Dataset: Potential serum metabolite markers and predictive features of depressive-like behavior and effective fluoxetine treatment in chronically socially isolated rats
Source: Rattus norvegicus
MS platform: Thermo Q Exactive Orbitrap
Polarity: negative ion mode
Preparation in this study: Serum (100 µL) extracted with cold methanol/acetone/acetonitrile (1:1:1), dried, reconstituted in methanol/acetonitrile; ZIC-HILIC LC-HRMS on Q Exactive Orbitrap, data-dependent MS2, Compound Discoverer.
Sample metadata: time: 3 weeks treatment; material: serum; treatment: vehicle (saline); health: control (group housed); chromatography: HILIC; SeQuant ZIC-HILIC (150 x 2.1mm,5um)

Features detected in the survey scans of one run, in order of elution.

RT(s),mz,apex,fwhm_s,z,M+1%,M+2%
124,162.8401,5.4e4,36,-,-,-
127,240.9814,7.6e4,13,-,-,-
127,146.9672,5.5e4,19,-,-,-
127,399.1845,2.0e4,19,-,-,-
130,250.0722,6.0e5,13,-,-,-
130,222.0777,4.1e5,10,-,-,-
130,153.0205,1.7e5,13,-,-,-
130,173.0271,9.2e4,16,-,-,-
130,387.2024,8.9e4,13,-,-,-
130,231.0877,7.6e4,10,-,-,-
130,341.0334,5.4e4,13,-,-,-
130,220.0653,4.7e4,26,-,-,-
130,187.0619,4.5e4,19,-,-,-
130,119.9482,3.0e4,16,-,-,-
130,158.0833,2.9e4,69,-,-,-
134,74.0249,2.8e5,10,-,-,-
134,190.0365,2.2e5,10,-,-,-
134,415.1795,2.1e5,16,-,-,-
134,464.3014,1.8e5,10,1,26,-
134,216.9816,1.3e5,13,-,-,-
134,158.9021,9.0e4,13,-,-,-
134,361.1503,8.4e4,10,-,-,-
134,162.0241,7.5e4,16,-,-,-
134,249.0806,5.7e4,13,-,-,-
134,107.0515,4.7e4,20,-,-,-
134,251.0231,3.8e4,13,-,-,-
137,180.8798,4.5e5,23,-,-,-
137,258.0443,3.1e5,13,1,8,-
137,96.9610,2.6e5,13,-,-,-
137,222.9921,1.1e5,17,-,-,-
137,333.1554,7.1e4,26,-,-,-
137,149.0254,6.2e4,20,-,-,-
137,248.0603,5.8e4,17,-,-,-
137,182.8751,3.4e4,23,-,-,-
137,319.1222,1.7e4,13,-,-,-
140,144.0313,1.3e5,13,-,-,-
140,99.0462,1.2e5,10,-,-,-
140,197.8086,1.1e5,17,-,-,-
140,231.0334,8.9e4,16,-,-,-
140,293.0236,8.3e4,13,-,-,-
140,231.0684,6.7e4,13,-,-,-
140,248.0235,6.2e4,13,-,-,-
140,190.0518,5.6e4,16,-,-,-
140,320.1169,1.7e4,30,-,-,-
143,493.2443,5.7e5,23,1,29,-
143,491.2287,4.3e5,17,1,24,-
143,276.0181,3.0e5,20,-,-,-
143,119.0515,1.7e5,10,-,-,-
143,134.0386,1.2e5,10,-,-,-
143,675.3029,1.0e5,10,-,-,-
143,101.0255,9.1e4,17,-,-,-
143,217.0273,8.2e4,10,-,-,-
143,216.0881,7.0e4,13,-,-,-
143,556.2400,6.4e4,20,-,-,-
143,73.9707,5.2e4,56,-,-,-
143,341.1242,5.0e4,13,-,-,-
143,303.0181,4.0e4,13,-,-,-
143,157.0127,4.0e4,23,-,-,-
143,529.2209,3.3e4,20,-,-,-
143,219.0234,2.7e4,13,-,-,-
147,349.0023,5.9e5,13,1,15,-
147,238.9693,5.6e5,13,-,-,-
147,311.0230,5.4e5,13,-,-,-
147,215.1044,2.6e5,13,-,-,-
147,259.1297,1.3e5,13,-,-,-
147,239.0598,1.1e5,13,-,-,-
147,215.9975,1.0e5,10,-,-,-
147,327.0114,4.6e4,13,-,-,-
147,141.0205,3.4e4,17,-,-,-
147,115.0221,3.3e4,26,-,-,-
147,345.1556,2.5e4,27,-,-,-
147,159.0127,2.4e4,20,-,-,-
147,172.0413,2.1e4,17,-,-,-
147,69.0094,1.9e4,30,-,-,-
150,146.0470,5.5e5,13,-,-,-
150,116.0519,1.7e5,17,-,-,-
150,108.0467,1.7e5,13,-,-,-
150,249.0075,1.6e5,17,-,-,-
150,202.0728,1.2e5,13,-,-,-
150,363.0756,1.2e5,13,-,-,-
150,136.8928,8.1e4,36,-,-,-
150,190.9662,6.6e4,23,-,-,-
150,169.0186,6.2e4,20,-,-,-
150,209.0130,2.9e4,17,-,-,-
150,189.9505,1.7e4,16,-,-,-
150,174.0568,1.7e4,23,-,-,-
153,262.9865,8.2e4,16,-,-,-
153,698.4489,8.1e4,13,-,-,-
153,179.0392,5.5e4,26,-,-,-
153,98.0257,4.2e4,20,-,-,-
153,249.0982,3.2e4,49,-,-,-
153,232.9930,2.1e4,46,-,-,-
157,134.8959,3.4e5,30,-,-,-
157,670.4176,2.9e5,13,1,42,-
157,218.0133,2.2e5,16,-,-,-
157,102.0207,2.2e5,20,-,-,-
157,633.4376,1.5e5,13,-,-,-
157,67.4935,1.1e5,13,-,-,-
157,87.0067,9.7e4,16,-,-,-
157,496.2739,9.1e4,16,-,-,-
157,148.9924,7.1e4,20,-,-,-
157,135.8959,3.5e4,33,-,-,-
157,188.0461,2.0e4,13,-,-,-
160,315.0834,6.2e5,13,-,-,-
160,317.0989,6.2e5,13,-,-,-
160,142.0520,5.2e5,16,1,6,-
160,256.0650,5.0e5,17,1,15,-
160,605.4060,4.3e5,17,1,41,-
160,91.0043,4.2e5,69,-,-,-
160,290.0629,4.1e5,13,1,10,-
160,265.0410,2.6e5,13,-,-,-
160,273.0650,2.3e5,13,-,-,-
160,204.0881,1.8e5,13,-,-,-
160,188.9504,1.7e5,52,-,-,-
160,111.0214,1.5e5,13,-,-,-
160,345.1016,1.1e5,17,-,-,-
160,184.0623,9.2e4,23,-,-,-
160,406.1355,8.8e4,17,-,-,-
160,243.9681,7.9e4,62,-,-,-
160,685.4173,7.7e4,13,-,-,-
160,64.4899,6.2e4,10,-,-,-
160,379.1164,3.9e4,17,-,-,-
160,395.0076,3.8e4,26,-,-,-
160,186.9348,3.1e4,26,-,-,-
160,713.4487,2.9e4,13,-,-,-
160,118.0173,2.4e4,20,-,-,-
160,117.9301,2.1e4,39,-,-,-
160,194.0828,1.9e4,46,-,-,-
163,92.0351,4.2e5,88,-,-,-
163,745.4207,3.7e5,13,1,39,-
163,785.3795,3.3e5,13,-,-,-
163,446.1223,2.5e5,16,-,-,-
163,119.0362,1.9e5,10,-,-,-
163,203.9977,1.4e5,13,-,-,-
163,89.0470,1.4e5,43,-,-,-
163,201.0233,7.9e4,20,-,-,-
163,488.1323,7.1e4,13,-,-,-
163,125.0256,5.2e4,13,-,-,-
163,160.0084,5.0e4,16,-,-,-
163,309.1012,4.7e4,16,-,-,-
163,389.2179,4.3e4,16,-,-,-
163,293.1766,3.4e4,43,-,-,-
163,144.9609,2.1e4,30,-,-,-
163,126.0209,2.0e4,68,-,-,-
163,143.0724,1.6e4,49,-,-,-
167,126.9372,6.0e5,36,-,-,-
167,64.3788,5.9e5,10,-,-,-
167,252.0878,5.3e5,13,-,-,-
167,137.0368,4.9e5,13,-,-,-
167,189.0583,4.1e5,13,-,-,-
167,145.0517,3.2e5,16,-,-,-
167,72.9932,1.9e5,16,-,-,-
167,614.3550,1.7e5,10,-,-,-
167,262.0024,1.5e5,13,-,-,-
167,177.0412,1.4e5,13,-,-,-
167,105.0205,1.4e5,26,-,-,-
167,168.0675,1.3e5,16,-,-,-
167,203.0569,1.1e5,26,-,-,-
167,436.0934,1.0e5,13,-,-,-
167,124.0780,9.8e4,13,-,-,-
167,392.0479,8.5e4,16,-,-,-
167,80.9656,8.4e4,16,-,-,-
167,448.1191,8.2e4,13,-,-,-
167,159.0672,7.6e4,13,-,-,-
167,191.0742,6.6e4,16,-,-,-
167,798.4193,6.6e4,10,-,-,-
167,209.0496,5.4e4,13,-,-,-
167,61.9865,5.1e4,26,-,-,-
167,159.0309,4.7e4,30,-,-,-
167,203.0204,4.3e4,13,-,-,-
167,205.0359,4.3e4,23,-,-,-
167,173.0464,3.7e4,10,-,-,-
167,235.0286,3.3e4,33,-,-,-
167,306.9953,3.1e4,27,-,-,-
167,147.0133,2.1e4,30,-,-,-
167,275.1136,2.0e4,29,-,-,-
167,166.0519,1.9e4,23,-,-,-
167,219.0516,1.9e4,26,-,-,-
167,181.0186,1.8e4,36,-,-,-
170,243.0641,3.1e5,13,-,-,-
170,587.3357,1.8e5,13,-,-,-
170,234.0621,1.3e5,16,-,-,-
170,202.0728,1.2e5,13,-,-,-
170,233.1033,4.5e4,23,-,-,-
170,244.0463,4.0e4,16,-,-,-
170,231.0877,3.1e4,32,-,-,-
170,170.8341,2.9e4,13,-,-,-
170,119.0262,2.7e4,16,-,-,-
170,227.0233,2.2e4,39,-,-,-
170,334.1330,1.8e4,13,-,-,-
173,680.4020,5.9e5,10,1,32,-
173,708.4333,4.5e5,13,1,43,-
173,825.3739,3.1e5,13,1,53,-
173,347.1169,2.4e5,16,1,17,-
173,853.4058,2.4e5,16,1,40,-
173,253.0926,1.8e5,16,-,-,-
173,200.0206,1.6e5,13,-,-,-
173,155.8753,1.3e5,42,-,-,-
173,254.0129,1.3e5,13,-,-,-
173,549.3427,1.3e5,13,1,34,-
